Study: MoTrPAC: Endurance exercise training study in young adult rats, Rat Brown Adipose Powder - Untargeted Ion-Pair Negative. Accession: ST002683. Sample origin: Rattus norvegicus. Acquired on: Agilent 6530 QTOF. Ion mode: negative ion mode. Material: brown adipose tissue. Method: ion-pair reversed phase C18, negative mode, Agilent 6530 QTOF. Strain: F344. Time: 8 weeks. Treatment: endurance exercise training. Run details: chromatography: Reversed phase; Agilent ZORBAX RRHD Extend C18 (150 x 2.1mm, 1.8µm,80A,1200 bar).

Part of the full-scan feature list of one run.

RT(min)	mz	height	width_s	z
14.23	1002.994	2.6e3	30	-
14.25	996.696	1.2e4	24	-
14.25	553.276	4.5e3	5	1
14.25	1167.000	4.2e3	28	-
14.25	1124.995	4.2e3	32	-
14.25	1046.994	4.0e3	30	1
14.25	1118.998	3.8e3	27	1
14.25	1140.998	3.8e3	36	-
14.25	980.986	3.7e3	42	1
14.25	1163.001	3.7e3	34	-
14.25	1189.002	3.6e3	38	-
14.25	1086.993	3.5e3	33	-
14.25	1187.005	3.4e3	39	-
14.25	1024.993	3.3e3	32	-
14.25	1116.008	3.2e3	44	-
14.25	960.000	3.0e3	35	1
14.25	1016.993	2.9e3	26	-
14.25	985.998	2.9e3	43	1
14.25	972.002	2.8e3	30	-
14.25	1006.992	2.8e3	36	-
14.25	918.988	2.6e3	27	-
14.25	241.169	2.6e3	7	-
14.25	938.989	2.5e3	34	-
14.25	940.000	2.5e3	11	-
14.27	952.997	5.6e3	25	1
14.27	1111.011	3.9e3	12	1
14.27	1195.004	3.6e3	35	-
14.27	1022.992	3.4e3	32	-
14.27	1063.002	3.2e3	17	-
14.27	976.986	3.0e3	10	-
14.27	962.996	2.8e3	13	-
14.27	927.995	2.7e3	37	-
14.27	946.988	2.6e3	33	-
14.28	494.253	1.2e4	7	1
14.28	1037.987	5.9e3	38	1
14.28	992.257	5.8e3	6	1
14.28	686.178	4.8e3	6	-
14.28	516.232	4.4e3	9	1
14.28	295.215	4.4e3	6	-
14.28	1100.996	3.7e3	25	1
14.28	1154.011	3.7e3	40	-
14.28	1064.003	3.6e3	37	-
14.28	941.100	3.3e3	6	1
14.28	990.991	3.2e3	30	-
14.28	225.176	3.1e3	7	-
14.28	62.984	3.0e3	30	-
14.28	1036.995	2.9e3	34	-
14.28	1026.992	2.9e3	35	-
14.28	910.968	2.7e3	27	-
14.28	856.127	2.5e3	7	-
14.28	968.004	2.5e3	15	-
14.30	979.983	9.6e3	49	-
14.30	434.268	7.8e3	6	1
14.30	572.288	6.1e3	39	-
14.30	1196.016	4.5e3	22	-
14.30	1133.000	3.9e3	34	1
14.30	1098.005	3.6e3	44	-
14.30	1036.006	3.5e3	41	-
14.30	1076.989	3.5e3	28	1
14.30	496.286	3.5e3	21	-
14.30	1050.013	3.5e3	18	-
14.30	771.154	3.4e3	7	-
14.30	1170.011	3.4e3	41	1
14.30	1042.995	3.4e3	34	-
14.30	494.306	3.4e3	9	1
14.30	468.265	3.3e3	21	-
14.30	1146.012	3.2e3	44	-
14.30	1001.999	3.2e3	31	-
14.30	1011.997	3.1e3	11	-
14.30	1048.994	3.0e3	29	-
14.30	994.993	2.8e3	28	-
14.32	1054.998	3.7e3	32	1
14.32	1118.011	3.4e3	43	-
14.32	1138.008	3.4e3	45	-
14.32	1096.009	3.4e3	36	-
14.32	1052.997	3.3e3	35	-
14.32	1184.019	3.2e3	21	-
14.32	1068.996	3.1e3	36	-
14.32	115.917	3.1e3	39	-
14.32	1030.002	3.1e3	45	-
14.32	1000.000	2.6e3	36	-
14.32	456.290	2.6e3	5	-
14.33	266.201	6.6e3	5	-
14.33	527.293	4.7e3	4	1
14.33	1144.008	3.7e3	24	-
14.33	1082.996	3.7e3	34	-
14.33	1158.011	3.6e3	37	-
14.33	1182.014	3.5e3	27	-
14.33	1040.000	3.3e3	39	1
14.33	1070.998	3.2e3	20	1
14.33	998.000	3.2e3	45	-
14.33	1004.992	2.7e3	34	-
14.33	941.993	2.6e3	30	-
14.35	972.233	7.3e3	8	1
14.35	389.293	6.1e3	42	-
14.35	1178.010	3.7e3	43	1
14.35	1090.006	3.6e3	42	-
14.35	1176.014	3.5e3	30	-
14.35	1126.009	3.4e3	43	-
14.35	1106.008	3.4e3	34	-
14.35	992.000	3.4e3	33	1
14.35	1166.009	3.3e3	43	-
14.35	1016.002	3.3e3	37	-
14.35	1019.999	3.2e3	37	-
14.35	1164.013	3.2e3	41	-
14.37	316.907	8.7e3	37	-
14.37	744.925	6.2e3	5	-
14.37	1042.004	4.1e3	40	-
14.37	1086.007	4.0e3	32	-
14.37	1130.012	3.9e3	28	-
14.37	1066.006	3.7e3	41	-
14.37	1144.012	3.6e3	33	-
14.37	1184.008	3.3e3	41	-
14.37	1008.000	3.3e3	37	1
14.37	1074.008	3.3e3	41	-
14.37	1005.997	3.2e3	42	-
14.37	947.997	2.6e3	34	-
14.37	939.994	2.5e3	21	-
14.38	1104.008	4.0e3	36	-
14.38	1060.003	3.7e3	36	-
14.38	1124.005	3.6e3	42	-
14.38	1188.016	3.6e3	26	-
14.38	1046.005	3.3e3	30	-
14.38	560.258	3.2e3	8	-
14.38	471.247	3.1e3	13	-
14.38	774.982	3.1e3	4	-
14.38	937.993	3.0e3	30	-
14.38	973.997	2.8e3	38	-
14.38	573.290	2.7e3	31	-
14.38	586.305	2.5e3	25	-
14.40	350.111	8.8e3	4	-
14.40	538.276	5.2e3	7	1
14.40	435.085	4.3e3	4	-
14.40	1092.010	4.1e3	33	-
14.40	307.146	4.0e3	4	-
14.40	1188.009	3.9e3	22	-
14.40	1110.007	3.9e3	41	-
14.40	1034.002	3.7e3	34	-
14.40	1190.012	3.5e3	44	-
14.40	520.059	3.5e3	4	-
14.40	995.993	3.4e3	41	-
14.40	1084.003	3.4e3	24	-
14.40	1198.015	3.1e3	43	-
14.40	990.001	3.1e3	39	-
14.40	987.999	3.1e3	41	-
14.40	1192.014	3.0e3	47	-
14.40	965.997	3.0e3	35	-
14.40	961.997	3.0e3	36	-
14.40	933.998	2.8e3	37	-
14.40	472.310	2.6e3	5	-
14.42	440.142	5.8e3	5	-
14.42	567.295	5.4e3	5	1
14.42	1174.011	3.7e3	34	-
14.42	1061.999	3.6e3	39	-
14.42	1058.004	3.5e3	41	-
14.42	1186.013	3.5e3	39	-
14.42	1140.008	3.4e3	39	-
14.42	1180.011	3.4e3	44	-
14.42	1032.006	3.4e3	30	-
14.42	1024.000	3.3e3	42	-
14.42	1088.006	3.2e3	41	-
14.42	975.997	3.0e3	31	-
14.42	397.125	2.8e3	5	-
14.42	963.995	2.6e3	28	-
14.43	566.290	7.3e3	5	-
14.43	1061.915	6.6e3	12	-
14.43	544.259	5.0e3	35	-
14.43	1018.275	3.9e3	8	1
14.43	1148.011	3.8e3	34	-
14.43	1194.012	3.6e3	38	-
14.43	1142.008	3.6e3	42	-
14.43	892.973	3.6e3	14	1
14.43	1162.011	3.6e3	36	-
14.43	993.990	3.6e3	9	-
14.43	1160.011	3.4e3	46	-
14.43	1054.009	3.4e3	31	-
14.43	970.001	3.3e3	37	-
14.43	1022.004	3.3e3	36	-
14.43	957.996	3.1e3	33	-
14.43	1012.003	3.1e3	39	-
14.45	948.238	1.0e4	7	1
14.45	309.142	6.9e3	12	-
14.45	1070.004	4.0e3	37	-
14.45	1156.006	4.0e3	39	-
14.45	1028.002	3.8e3	37	-
14.45	1100.006	3.6e3	36	-
14.45	1150.012	3.6e3	37	-
14.45	1026.002	3.5e3	39	-
14.45	1136.011	3.5e3	40	-
14.45	1044.001	3.2e3	30	-
14.45	712.197	3.0e3	4	-
14.45	648.312	2.9e3	5	-
14.45	390.296	2.7e3	34	-
14.47	520.269	1.1e4	6	1
14.47	503.362	1.0e4	5	1
14.47	787.220	8.3e3	7	1
14.47	872.193	7.5e3	8	1
14.47	617.271	7.0e3	6	1
14.47	702.245	6.8e3	7	1
14.47	957.168	5.8e3	7	1
